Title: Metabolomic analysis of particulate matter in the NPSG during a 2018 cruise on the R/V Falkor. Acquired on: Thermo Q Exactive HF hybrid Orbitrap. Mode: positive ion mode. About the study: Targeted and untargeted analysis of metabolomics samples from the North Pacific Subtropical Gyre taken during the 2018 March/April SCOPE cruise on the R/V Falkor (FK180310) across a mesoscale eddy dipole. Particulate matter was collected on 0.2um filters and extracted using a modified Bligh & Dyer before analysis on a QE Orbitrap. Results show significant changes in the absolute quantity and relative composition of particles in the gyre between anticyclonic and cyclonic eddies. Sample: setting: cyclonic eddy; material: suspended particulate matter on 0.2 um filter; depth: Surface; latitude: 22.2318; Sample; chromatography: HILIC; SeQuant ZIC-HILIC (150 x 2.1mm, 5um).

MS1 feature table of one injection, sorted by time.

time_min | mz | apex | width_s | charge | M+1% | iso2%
9.22 | 227.388 | 5.0e4 | 20 | - | - | -
9.22 | 196.067 | 4.8e4 | 25 | - | - | -
9.22 | 146.081 | 4.7e4 | 8 | - | - | -
9.22 | 143.118 | 3.9e4 | 5 | - | - | -
9.24 | 116.107 | 1.8e5 | 6 | - | - | -
9.24 | 105.104 | 1.8e5 | 5 | - | - | -
9.24 | 60.082 | 1.7e5 | 5 | - | - | -
9.24 | 232.044 | 1.5e5 | 57 | - | - | -
9.24 | 122.072 | 1.4e5 | 12 | - | - | -
9.24 | 578.562 | 6.9e4 | 29 | - | - | -
9.24 | 148.061 | 6.2e4 | 6 | - | - | -
9.24 | 607.559 | 5.4e4 | 20 | - | - | -
9.24 | 602.067 | 4.9e4 | 12 | - | - | -
9.26 | 443.058 | 1.7e5 | 33 | - | - | -
9.26 | 869.081 | 9.5e4 | 18 | - | - | -
9.26 | 654.072 | 9.5e4 | 23 | - | - | -
9.26 | 763.023 | 8.9e4 | 30 | - | - | -
9.26 | 738.570 | 8.4e4 | 19 | - | - | -
9.26 | 601.069 | 7.2e4 | 41 | - | - | -
9.26 | 105.091 | 6.5e4 | 71 | - | - | -
9.26 | 420.051 | 5.7e4 | 15 | - | - | -
9.26 | 343.042 | 5.5e4 | 37 | - | - | -
9.26 | 90.061 | 5.0e4 | 40 | - | - | -
9.27 | 505.048 | 1.9e5 | 39 | - | - | -
9.27 | 204.123 | 1.2e5 | 7 | - | - | -
9.27 | 710.571 | 9.6e4 | 28 | - | - | -
9.27 | 368.546 | 7.7e4 | 24 | - | - | -
9.27 | 502.051 | 7.7e4 | 31 | - | - | -
9.27 | 605.563 | 5.9e4 | 18 | - | - | -
9.27 | 360.507 | 5.9e4 | 54 | - | - | -
9.29 | 604.065 | 2.8e5 | 30 | - | - | -
9.29 | 344.041 | 2.7e5 | 57 | - | - | -
9.29 | 552.560 | 2.1e5 | 34 | - | - | -
9.29 | 554.557 | 1.9e5 | 32 | - | - | -
9.29 | 421.549 | 1.7e5 | 39 | - | - | -
9.29 | 184.145 | 1.6e5 | 6 | - | - | -
9.29 | 878.068 | 1.6e5 | 21 | - | - | -
9.29 | 708.074 | 1.4e5 | 38 | - | - | -
9.29 | 819.072 | 1.2e5 | 21 | - | - | -
9.29 | 140.107 | 1.1e5 | 7 | - | - | -
